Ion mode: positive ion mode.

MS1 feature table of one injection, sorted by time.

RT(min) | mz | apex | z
0.36 | 375.205 | 2.9e3 | -
0.36 | 511.103 | 1.3e4 | 1
0.36 | 320.979 | 1.1e4 | -
0.36 | 445.996 | 9.0e3 | -
0.36 | 417.250 | 8.5e3 | -
0.36 | 102.056 | 6.6e3 | -
0.36 | 386.964 | 5.2e3 | -
0.36 | 254.024 | 5.1e3 | -
0.36 | 285.013 | 3.6e3 | -
0.36 | 461.968 | 3.6e3 | -
0.36 | 908.275 | 2.9e3 | -
0.36 | 300.995 | 2.7e3 | -
0.36 | 565.033 | 2.6e3 | -
0.37 | 344.088 | 1.5e4 | -
0.37 | 340.023 | 6.5e3 | -
0.37 | 433.207 | 3.9e3 | -
0.37 | 160.097 | 3.3e3 | -
0.37 | 409.003 | 3.0e3 | -
0.37 | 204.154 | 1.5e4 | -
0.37 | 129.065 | 1.1e4 | -
0.37 | 292.108 | 9.3e3 | -
0.37 | 114.066 | 8.0e3 | -
0.37 | 284.085 | 4.9e3 | -
0.37 | 730.247 | 3.6e3 | -
0.37 | 310.116 | 3.6e3 | -
0.37 | 334.042 | 3.4e3 | -
0.37 | 255.068 | 3.3e3 | -
0.37 | 260.172 | 3.3e3 | -
0.37 | 368.044 | 2.9e3 | -
0.38 | 298.055 | 1.5e4 | -
0.38 | 171.151 | 1.4e4 | -
0.38 | 467.056 | 1.3e4 | -
0.38 | 584.166 | 1.1e4 | 1
0.38 | 568.191 | 9.1e3 | 1
0.38 | 138.055 | 4.6e3 | -
0.38 | 300.059 | 4.5e3 | -
0.38 | 746.218 | 4.3e3 | -
0.38 | 269.237 | 4.0e3 | -
0.38 | 260.053 | 3.9e3 | -
0.38 | 352.068 | 2.8e3 | -
0.38 | 391.150 | 2.8e3 | -
0.38 | 359.927 | 2.7e3 | -
0.38 | 257.236 | 2.7e3 | -
0.38 | 102.091 | 1.3e4 | -
0.38 | 488.264 | 1.3e4 | 1
0.38 | 705.195 | 1.1e4 | 1
0.38 | 332.096 | 9.2e3 | -
0.38 | 689.219 | 7.8e3 | -
0.38 | 228.981 | 6.0e3 | -
0.38 | 317.197 | 5.2e3 | -
0.38 | 422.111 | 3.4e3 | -
0.38 | 296.000 | 3.2e3 | -
0.38 | 471.332 | 2.9e3 | -
0.38 | 359.206 | 2.8e3 | -
0.38 | 451.077 | 2.7e3 | -
0.39 | 186.108 | 1.4e4 | -
0.39 | 343.213 | 1.0e4 | -
0.39 | 345.217 | 9.1e3 | -
0.39 | 546.303 | 8.6e3 | 1
0.39 | 263.018 | 8.1e3 | -
0.39 | 276.123 | 7.3e3 | -
0.39 | 329.198 | 6.5e3 | -
0.39 | 369.252 | 6.0e3 | -
0.39 | 375.224 | 5.5e3 | 1
0.39 | 228.978 | 5.2e3 | -
0.39 | 273.657 | 5.1e3 | -
0.39 | 867.246 | 5.1e3 | -
0.39 | 517.272 | 5.0e3 | -
0.39 | 305.212 | 4.5e3 | -
0.39 | 311.971 | 4.2e3 | -
0.39 | 851.275 | 3.9e3 | -
0.39 | 773.437 | 3.4e3 | -
0.39 | 333.147 | 3.3e3 | -
0.39 | 268.056 | 3.2e3 | -
0.40 | 136.062 | 1.6e4 | -
0.40 | 188.129 | 1.6e4 | -
0.40 | 324.061 | 1.4e4 | -
0.40 | 346.043 | 1.4e4 | -
0.40 | 542.373 | 1.3e4 | 1
0.40 | 176.038 | 1.2e4 | -
0.40 | 277.107 | 1.2e4 | -
0.40 | 499.121 | 1.2e4 | 1
0.40 | 386.243 | 1.0e4 | -
0.40 | 484.121 | 7.4e3 | -
0.40 | 541.303 | 6.6e3 | -
0.40 | 387.224 | 6.4e3 | -
0.40 | 290.101 | 6.2e3 | -
0.40 | 330.061 | 5.8e3 | -
0.40 | 315.206 | 5.5e3 | -
0.40 | 314.083 | 5.5e3 | -
0.40 | 187.110 | 5.4e3 | -
0.40 | 306.079 | 5.1e3 | -
0.40 | 272.173 | 5.0e3 | -
0.40 | 373.220 | 5.0e3 | -
0.40 | 374.223 | 4.6e3 | -
0.40 | 606.131 | 4.4e3 | -
0.40 | 461.272 | 4.3e3 | -
0.40 | 388.231 | 4.3e3 | 1
0.40 | 402.243 | 4.3e3 | -
0.40 | 331.208 | 3.5e3 | -
0.40 | 473.279 | 3.4e3 | -
0.40 | 384.000 | 3.2e3 | -
0.40 | 537.080 | 3.2e3 | -
0.40 | 484.285 | 3.1e3 | 1
0.40 | 303.206 | 3.1e3 | -
0.40 | 315.064 | 3.0e3 | -
0.40 | 390.234 | 3.0e3 | -
0.40 | 293.948 | 3.0e3 | -
0.40 | 560.288 | 2.9e3 | -
0.40 | 429.257 | 2.8e3 | -
0.40 | 328.062 | 2.7e3 | -
0.40 | 363.009 | 2.6e3 | -
0.40 | 498.140 | 2.6e3 | -
0.40 | 277.103 | 1.1e4 | -
0.40 | 229.121 | 7.1e3 | -
0.40 | 430.245 | 5.2e3 | -
0.40 | 189.129 | 5.2e3 | -
0.40 | 275.939 | 4.2e3 | -
0.40 | 483.299 | 3.9e3 | -
0.40 | 286.155 | 2.8e3 | -
0.40 | 166.086 | 2.7e3 | -
0.41 | 234.137 | 1.5e4 | -
0.41 | 172.134 | 5.7e3 | -
0.41 | 192.162 | 5.4e3 | -
0.41 | 261.948 | 4.4e3 | -
0.41 | 238.039 | 3.6e3 | -
0.41 | 154.941 | 2.5e3 | -
0.41 | 405.212 | 1.5e4 | -
0.41 | 193.931 | 6.3e3 | -
0.41 | 147.114 | 3.8e3 | -
0.41 | 318.217 | 3.6e3 | -
0.41 | 283.988 | 3.3e3 | -
0.42 | 270.952 | 5.8e3 | -
0.42 | 316.997 | 3.3e3 | -
0.42 | 207.989 | 3.1e3 | -
0.42 | 297.993 | 4.0e3 | -
0.42 | 254.011 | 3.1e3 | -
0.42 | 189.019 | 2.9e3 | -
0.43 | 161.982 | 5.6e3 | 1
0.43 | 202.039 | 4.1e3 | -
0.43 | 223.965 | 4.0e3 | -
0.43 | 218.154 | 3.5e3 | -
0.43 | 265.023 | 5.0e3 | -
0.43 | 112.007 | 3.6e3 | -
0.43 | 296.071 | 3.5e3 | -
0.44 | 204.998 | 1.2e4 | -
0.44 | 141.000 | 4.5e3 | -
0.44 | 292.200 | 3.1e3 | 1
0.44 | 207.986 | 2.7e3 | -
0.44 | 236.073 | 9.0e3 | -
0.44 | 179.991 | 4.0e3 | -
0.45 | 113.034 | 3.1e3 | -
0.45 | 218.983 | 8.0e3 | -
0.46 | 270.955 | 5.2e3 | -
0.46 | 283.024 | 3.2e3 | -
0.46 | 169.041 | 2.9e3 | -
0.47 | 172.977 | 3.4e3 | -
0.48 | 232.013 | 6.2e3 | -
0.48 | 236.995 | 3.0e3 | -
0.49 | 646.045 | 9.4e3 | -
0.49 | 223.008 | 7.4e3 | -
0.49 | 123.040 | 4.7e3 | -
0.49 | 630.076 | 3.2e3 | -
0.49 | 163.968 | 2.8e3 | -
0.49 | 145.000 | 2.7e3 | -
0.50 | 214.918 | 7.6e3 | -
0.51 | 156.042 | 4.9e3 | -
0.51 | 159.969 | 8.4e3 | -
0.51 | 499.123 | 3.9e3 | -
0.51 | 182.058 | 3.9e3 | -
0.51 | 255.003 | 3.7e3 | -
0.51 | 255.945 | 3.1e3 | -
0.51 | 220.026 | 2.5e3 | -
0.52 | 152.057 | 9.6e3 | -
0.52 | 136.062 | 8.5e3 | -
0.52 | 203.036 | 7.1e3 | -
0.52 | 187.057 | 5.2e3 | -
0.52 | 146.028 | 3.5e3 | -
0.52 | 190.011 | 2.7e3 | -
0.52 | 141.001 | 1.6e4 | -
0.52 | 88.023 | 8.5e3 | -
0.52 | 280.096 | 5.6e3 | -
0.52 | 345.215 | 2.9e3 | -
0.53 | 202.038 | 9.6e3 | -
0.53 | 327.057 | 5.3e3 | -
0.53 | 223.962 | 3.2e3 | -
0.53 | 282.047 | 5.0e3 | -
0.54 | 186.113 | 8.2e3 | -
0.54 | 196.985 | 7.8e3 | -
0.54 | 189.124 | 7.6e3 | -
0.54 | 606.119 | 7.0e3 | 1
0.54 | 484.116 | 4.4e3 | -
0.54 | 515.143 | 3.9e3 | 2
0.54 | 210.017 | 3.4e3 | -
0.54 | 304.158 | 3.3e3 | -
0.54 | 386.238 | 2.9e3 | -
0.54 | 644.073 | 2.6e3 | -
0.54 | 324.058 | 1.7e4 | 1
0.54 | 346.037 | 1.1e4 | -
0.54 | 362.010 | 8.6e3 | -
